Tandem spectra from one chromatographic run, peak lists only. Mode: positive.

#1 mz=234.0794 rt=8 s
small, below 15%: m/z 223.009,215.909,130.959
large, above 15% of base peak: m/z 234.080,223.038,211.940,196.979,191.020

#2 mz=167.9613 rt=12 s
small, below 15%: m/z 165.063,163.044,163.008,162.006,146.029,145.031,144.999,138.988,128.014,123.973,120.977,102.966,86.988
large, above 15% of base peak: m/z 167.961,149.950,143.994,125.982,105.958,84.955

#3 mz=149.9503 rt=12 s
small, below 15%: m/z 149.950,147.027,129.016,126.931,123.971,118.030,107.955,100.021,96.984,82.009
large, above 15% of base peak: m/z 146.027,128.016,110.005,105.959

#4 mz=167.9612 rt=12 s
small, below 15%: m/z 165.060,163.042,149.950,146.028,145.029,144.945,144.058,144.034,138.030,128.019,127.023,126.986,120.977,107.959,105.030,102.966
large, above 15% of base peak: m/z 167.961,162.007,143.994,125.983,105.958,84.955

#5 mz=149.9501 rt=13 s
small, below 15%: m/z 149.949,144.942,132.098,126.932,123.969,120.000,107.958,100.019
large, above 15% of base peak: m/z 146.027,128.016,110.005,105.958

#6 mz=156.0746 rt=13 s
small, below 15%: m/z 153.031,149.870,149.010,148.041,147.035,146.026,140.986,138.020,135.027,134.017,133.986,130.999,129.024,128.009,126.933,126.016,125.016,122.064,120.019,119.015,117.016,116.070,114.021,112.019,111.055,111.013,110.006,109.024,103.020,97.022,95.054,86.989,85.023,83.051
large, above 15% of base peak: m/z 156.074,110.067

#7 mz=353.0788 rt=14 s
small, below 15%: m/z 351.178,330.909,328.902,308.174,305.106,294.053,265.958,264.073,263.057,261.001,257.060,250.018,245.047,238.936,233.059,232.047,222.996,220.068,211.032,209.028,206.976,204.054,187.011,183.032,174.112,130.995
large, above 15% of base peak: m/z 353.077,304.967,265.023,262.010,221.048,203.051,177.006,175.056,173.039,106.046

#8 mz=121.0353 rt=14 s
small, below 15%: m/z 113.050,107.006,102.933,102.050,93.040,80.960
large, above 15% of base peak: m/z 121.036

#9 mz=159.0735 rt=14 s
small, below 15%: m/z 157.014,151.042,149.004,143.027,140.959,140.034,137.032,130.041,129.004,126.021,122.030,116.067,116.044,115.084,114.087,114.050,114.020,113.028,112.065,111.040,110.035,103.023,100.994,97.106,93.015,90.073,90.012,86.056,84.076,84.040,84.010
large, above 15% of base peak: m/z 159.074,121.029,113.068,112.025,99.016

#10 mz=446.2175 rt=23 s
small, below 15%: m/z 359.983,343.027,338.109,337.104,285.140,264.059,239.994,205.009,182.087,149.059,134.043,133.101,88.036,86.091
large, above 15% of base peak: m/z 132.098

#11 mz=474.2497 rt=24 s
small, below 15%: m/z 472.051,446.887,432.079,429.521,412.941,382.079,376.045,375.036,373.037,371.090,370.912,346.023,338.110,337.106,333.145,322.054,315.098,302.969,289.109,283.070,278.068,274.044,269.007,262.120,259.143,254.991,203.050,193.067,182.099,164.920,132.068,111.075,86.091
large, above 15% of base peak: m/z 163.074,133.102,132.099

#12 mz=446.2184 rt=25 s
small, below 15%: m/z 401.890,394.048,373.044,346.041,322.182,304.118,294.024,272.023,269.098,247.928,247.068,225.995,223.101,205.041,202.077,185.026,182.060,149.058,144.061,134.040,133.101,106.045,86.091
large, above 15% of base peak: m/z 132.098

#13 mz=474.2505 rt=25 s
small, below 15%: m/z 416.242,416.075,384.931,376.970,375.058,365.150,357.967,356.192,346.005,339.293,339.114,337.100,330.201,317.084,309.985,302.021,279.051,274.952,256.925,210.106,210.058,200.026,183.002,163.095,144.065,138.972,137.054,133.099,86.090
large, above 15% of base peak: m/z 338.113,163.063,134.041,132.099

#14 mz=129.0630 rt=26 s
small, below 15%: m/z 127.008,111.040,88.965
large, above 15% of base peak: m/z 129.062,101.064

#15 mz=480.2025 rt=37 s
small, below 15%: m/z 420.946,416.922,389.045,375.949,365.020,351.994,338.111,337.107,337.062,322.087,318.087,317.105,310.014,298.075,293.022,283.081,283.020,268.877,262.105,239.055,225.091,220.991,187.078,179.001,177.018,169.048,167.099,155.074,152.028,151.073,149.063,142.938,131.045
large, above 15% of base peak: m/z 166.085,120.078

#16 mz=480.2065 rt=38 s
small, below 15%: m/z 453.067,445.112,432.930,425.811,423.898,408.058,407.057,404.067,374.921,346.020,338.125,317.085,305.142,304.891,299.060,243.100,210.891,167.088,149.059,121.080,120.074
large, above 15% of base peak: m/z 337.106,166.084

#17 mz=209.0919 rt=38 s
small, below 15%: m/z 205.000,196.026,192.086,191.106,191.031,184.963,167.069,133.007,131.003,121.036
large, above 15% of base peak: m/z 209.092,191.080,149.056

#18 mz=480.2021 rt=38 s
small, below 15%: m/z 459.165,427.987,401.046,389.048,385.064,376.968,363.054,337.104,271.087,267.161,253.041,246.983,241.101,235.971,189.126,167.089,136.073,119.084
large, above 15% of base peak: m/z 166.084,120.077

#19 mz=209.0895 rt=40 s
small, below 15%: m/z 202.970,192.101,167.069,163.002,162.089,158.069,153.089,151.034,149.016,135.072,127.073,105.029
large, above 15% of base peak: m/z 209.088,191.081,149.058

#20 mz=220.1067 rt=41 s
small, below 15%: m/z 218.140,217.028,215.021,200.971,197.037,195.959,194.010,190.951,190.113,177.120,176.932,176.085,175.088,167.049,160.973,154.922,136.912,132.075,130.996,126.018,106.037,105.030,95.060,94.064
large, above 15% of base peak: m/z 176.115

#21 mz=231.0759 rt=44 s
small, below 15%: m/z 202.055,105.033
large, above 15% of base peak: m/z 231.078,229.050,216.029,214.144,209.077,202.075,200.065,198.014,190.958,186.108,141.066,103.033,95.081

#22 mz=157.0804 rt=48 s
small, below 15%: m/z 146.961,142.975,141.063,133.975,130.997,124.995,124.025,112.027,99.036,97.023
large, above 15% of base peak: m/z 157.082,142.067

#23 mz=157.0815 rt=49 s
small, below 15%: m/z 133.004
large, above 15% of base peak: m/z 157.080

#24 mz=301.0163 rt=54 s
small, below 15%: m/z 299.157,285.153,284.075,283.180,282.033,277.997,270.982,249.130,246.971,246.130,244.037,241.036,236.021,228.975,225.037,224.111,224.058,219.207,204.034,202.106,201.953,200.954,196.948,187.082,185.082,168.046,156.955,151.036,137.054
large, above 15% of base peak: m/z 223.058,222.063,221.059,186.087

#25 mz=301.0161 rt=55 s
small, below 15%: m/z 299.168,287.993,285.017,282.125,282.093,260.137,248.951,242.093,224.999,216.933,212.963,200.994,191.026,187.090,186.085,185.193,185.077,185.040,170.075,169.070,158.076,144.986,108.065,81.066
large, above 15% of base peak: m/z 301.016,223.055,222.062,221.058

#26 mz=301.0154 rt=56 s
small, below 15%: m/z 299.154,281.120,241.225,238.147,229.150,223.054,222.059,221.007,217.088,211.089,204.035,203.922,197.025,186.091,185.079,163.088
large, above 15% of base peak: m/z 221.058

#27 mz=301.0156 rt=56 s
small, below 15%: m/z 285.078,283.204,283.030,282.104,281.894,265.176,261.176,260.984,239.119,239.086,223.014,220.051,219.034,206.025,205.016,204.034,203.036,201.100,198.906,192.015,187.087,185.088,181.046,162.079,157.097,157.079,145.098,130.999,125.018,123.023,107.058
large, above 15% of base peak: m/z 301.018,223.051,222.062,221.058,186.089

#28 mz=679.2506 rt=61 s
small, below 15%: m/z 643.300,573.122,537.662,502.830,489.955,474.797,471.040,384.923,367.145,366.110,365.425,365.190,365.095,357.098,356.992,338.103,329.034,225.064,222.075,181.085
large, above 15% of base peak: m/z 366.143,365.135,337.101

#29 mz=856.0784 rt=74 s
small, below 15%: m/z 786.025,764.009,728.412,724.522,699.325,687.107,686.694,681.682,646.998,645.033,639.794,635.886,612.742,586.784,555.678,525.486,524.495,521.333,510.820,505.842,484.416,463.454,434.976,337.110,318.018,241.104,239.082,237.164,236.056,235.088,234.083,213.107,85.066
large, above 15% of base peak: m/z 644.014,235.055,233.077

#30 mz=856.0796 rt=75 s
small, below 15%: m/z 832.676,818.996,795.932,764.824,741.035,704.986,700.986,651.144,641.497,640.791,625.649,622.038,610.971,598.919,573.435,566.839,518.510,475.961,472.878,437.531,413.774,413.471,411.432,411.006,362.069,316.735,237.099,234.077,229.069,159.070
large, above 15% of base peak: m/z 644.010,236.063,235.055,233.080

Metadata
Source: Homo sapiens
MS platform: maXis
Clinical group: healthy
Material: skin
Data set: DrugMetabolism
Tags: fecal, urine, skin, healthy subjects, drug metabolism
